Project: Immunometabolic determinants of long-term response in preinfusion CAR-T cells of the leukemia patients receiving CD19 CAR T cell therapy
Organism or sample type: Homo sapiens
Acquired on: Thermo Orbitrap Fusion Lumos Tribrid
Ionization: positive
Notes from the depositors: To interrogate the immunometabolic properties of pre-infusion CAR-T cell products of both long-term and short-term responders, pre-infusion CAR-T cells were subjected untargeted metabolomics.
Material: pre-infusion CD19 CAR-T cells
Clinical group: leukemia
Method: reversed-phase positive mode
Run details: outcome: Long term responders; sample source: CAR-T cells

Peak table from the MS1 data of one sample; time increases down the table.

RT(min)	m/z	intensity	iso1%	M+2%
9.27	766.574	4.3e5	51	-
9.27	701.560	4.1e5	48	-
9.27	796.584	3.5e5	-	-
9.27	416.353	3.4e5	-	-
9.27	748.584	3.3e5	52	-
9.27	832.764	3.2e5	-	-
9.27	744.591	3.0e5	-	-
9.27	792.589	2.9e5	59	-
9.27	731.607	2.8e5	39	-
9.27	772.584	2.8e5	-	-
9.27	678.507	2.7e5	-	-
9.27	878.699	2.7e5	74	-
9.27	752.558	2.6e5	62	-
9.27	769.557	2.5e5	-	-
9.27	706.537	2.5e5	-	-
9.27	829.746	2.1e5	-	-
9.27	798.637	2.0e5	-	-
9.27	754.538	2.0e5	48	-
9.27	328.321	1.7e5	-	-
9.27	112.087	1.2e6	-	-
9.27	373.295	4.2e5	-	-
9.28	124.052	6.2e5	-	-
9.28	390.322	5.7e5	-	-
9.28	674.506	2.0e5	-	-
9.29	125.090	1.1e6	-	-
9.29	776.579	1.0e6	38	-
9.29	138.102	6.7e5	-	-
9.29	284.240	5.9e5	-	-
9.29	483.405	4.8e5	-	-
9.29	137.082	4.3e5	-	-
9.29	804.611	4.0e5	-	-
9.29	802.594	3.9e5	-	-
9.29	775.567	3.5e5	-	-
9.29	800.579	2.8e5	-	-
9.30	630.479	2.4e5	-	-
9.31	111.020	9.7e5	-	-
9.32	586.453	3.1e5	-	-
9.32	766.535	1.9e5	-	-
9.33	438.298	3.6e5	-	-
9.33	491.374	3.1e5	64	-
9.33	964.714	2.3e5	-	-
9.33	324.290	1.8e5	-	-
9.34	136.087	1.5e6	-	-
9.34	155.129	1.5e6	-	-
9.34	127.087	7.1e5	-	-
9.34	169.145	6.2e5	-	-
9.34	124.052	5.2e5	-	-
9.34	142.097	4.9e5	-	-
9.34	154.134	4.1e5	-	-
9.34	142.134	3.1e5	-	-
9.34	130.134	3.0e5	-	-
9.34	130.097	2.7e5	-	-
9.34	156.149	1.9e5	-	-
9.34	127.123	1.9e5	-	-
9.34	158.092	1.8e5	-	-
9.34	187.098	1.7e5	-	-
9.35	113.071	1.7e6	11	-
9.35	137.082	6.1e5	-	-
9.35	197.103	3.7e5	-	-
9.35	124.089	2.0e5	-	-
9.37	178.286	9.9e5	-	-
9.37	498.400	6.1e5	27	-
9.37	542.427	4.5e5	-	-
9.37	340.274	3.1e5	-	-
9.37	202.089	3.1e5	-	-
9.37	380.331	2.8e5	-	-
9.37	431.335	2.8e5	-	-
9.37	353.287	2.7e5	-	-
9.37	204.088	2.0e5	-	-
9.37	144.077	1.9e5	-	-
9.37	149.095	1.8e5	-	-
9.37	137.090	1.7e5	-	-
9.37	792.552	1.6e5	-	-
9.38	392.398	4.9e5	-	-
9.38	634.453	2.0e5	-	-
9.39	138.102	8.2e5	-	-
9.39	123.079	5.5e5	-	-
9.39	650.440	5.0e5	36	-
9.39	776.578	4.6e5	-	-
9.39	774.564	4.3e5	-	-
9.39	802.595	3.0e5	-	-
9.39	270.242	2.9e5	-	-
9.39	770.567	2.4e5	78	-
9.39	558.320	2.3e5	-	-
9.39	788.668	1.8e5	-	-
9.39	266.230	1.8e5	-	-
9.40	454.374	4.8e5	-	-
9.40	858.599	2.8e5	-	-
9.40	325.292	1.7e5	-	-
9.40	149.045	1.7e5	-	-
9.41	130.159	7.8e5	-	-
9.41	768.553	4.5e5	-	-
9.41	410.348	4.0e5	-	-
9.41	721.594	3.8e5	-	-
9.41	744.554	3.3e5	-	-
9.41	794.605	3.2e5	-	-
9.41	856.583	3.2e5	48	-
9.41	813.618	3.1e5	-	-
9.41	800.671	2.5e5	-	-
9.41	751.547	2.4e5	-	-
9.41	546.400	1.7e5	-	-
9.41	773.655	1.7e5	-	-
9.41	339.290	3.0e5	-	-
9.41	349.295	2.5e5	-	-
9.41	366.322	1.9e5	-	-
9.41	321.279	1.9e5	-	-
9.43	118.086	1.1e6	-	-
9.43	178.283	8.3e5	-	-
9.43	244.246	7.9e5	-	-
9.43	270.279	1.7e5	-	-
9.44	138.102	1.5e6	-	-
9.44	177.077	4.7e5	-	-
9.44	139.123	2.6e5	-	-
9.44	132.056	2.5e5	-	-
9.44	123.075	2.3e5	-	-
9.44	155.093	2.0e5	-	-
9.44	153.077	1.8e5	-	-
9.45	368.316	2.3e5	-	-
9.48	794.567	2.2e5	-	-
9.49	483.405	3.3e5	-	-
9.52	520.395	9.0e5	47	-
9.52	1022.755	5.0e5	48	-
9.52	644.495	4.1e5	-	-
9.52	831.572	4.0e5	-	-
9.52	365.287	2.9e5	-	-
9.52	882.491	2.0e5	-	-
9.52	797.588	1.8e5	-	-
9.53	118.086	9.8e5	-	-
9.53	511.882	1.8e5	-	-
9.55	600.469	4.8e5	-	-
9.55	805.555	2.9e5	-	-
9.56	178.283	6.8e5	-	-
9.56	522.356	2.3e5	-	-
9.56	518.322	1.9e5	-	-
9.57	610.184	4.1e5	-	-
9.58	136.087	1.4e6	-	-
9.58	512.416	1.2e6	29	-
9.58	138.102	1.1e6	-	-
9.58	628.195	8.8e5	60	-
9.58	556.442	8.5e5	28	-
9.58	178.285	8.3e5	-	-
9.58	512.468	8.0e5	-	-
9.58	479.355	5.5e5	31	-
9.58	704.212	4.3e5	-	-
9.58	562.395	4.2e5	33	-
9.58	776.572	3.6e5	-	-
9.58	924.270	3.2e5	-	-
9.58	123.100	2.5e5	-	-
9.58	752.558	2.0e5	-	-
9.58	601.519	1.8e5	-	-
9.58	746.510	1.8e5	-	-
9.58	509.366	1.7e5	-	-
9.59	496.340	1.4e6	23	-
9.59	468.390	1.4e6	28	-
9.59	112.087	1.3e6	-	-
9.59	804.551	6.1e5	-	-
9.59	814.687	4.3e5	-	-
9.59	837.682	3.0e5	42	-
9.59	172.956	1.7e5	-	-
9.60	611.185	2.4e5	-	-
9.62	424.364	1.3e6	26	-
9.62	380.337	1.3e6	21	-
9.62	195.123	4.0e5	-	-
9.62	363.311	3.6e5	21	-
9.63	336.311	6.2e5	21	-
9.63	688.521	4.5e5	-	-
9.63	124.091	2.7e5	-	-
9.63	341.268	2.1e5	-	-
9.63	319.285	2.0e5	-	-
9.63	690.457	1.9e5	-	-
9.63	160.074	1.9e5	-	-
9.64	336.326	9.7e5	-	-
9.64	644.495	3.8e5	35	-
9.65	178.284	6.9e5	-	-
9.65	428.337	2.6e5	-	-
9.66	137.082	1.2e6	-	-
9.66	600.469	8.6e5	-	-
9.67	138.102	1.6e6	-	-
9.67	179.093	1.6e6	-	-
9.67	138.066	8.6e5	-	-
9.67	165.077	7.7e5	-	-
9.67	152.082	7.6e5	-	-
9.67	181.108	6.7e5	-	-
9.67	166.097	6.6e5	-	-
9.67	139.074	5.5e5	-	-
9.67	126.066	5.4e5	-	-
9.67	193.108	4.8e5	-	-
9.67	120.056	4.8e5	-	-
9.67	135.079	4.7e5	-	-
9.67	121.063	4.6e5	-	-
9.67	177.077	3.9e5	-	-
9.67	173.082	3.7e5	-	-
9.67	191.093	3.7e5	-	-
9.67	108.056	3.6e5	-	-
9.67	149.095	2.7e5	-	-
9.67	218.104	2.6e5	-	-
9.67	156.113	2.4e5	-	-
9.67	162.090	2.4e5	-	-
9.67	153.077	2.2e5	-	-
9.67	178.134	2.2e5	-	-
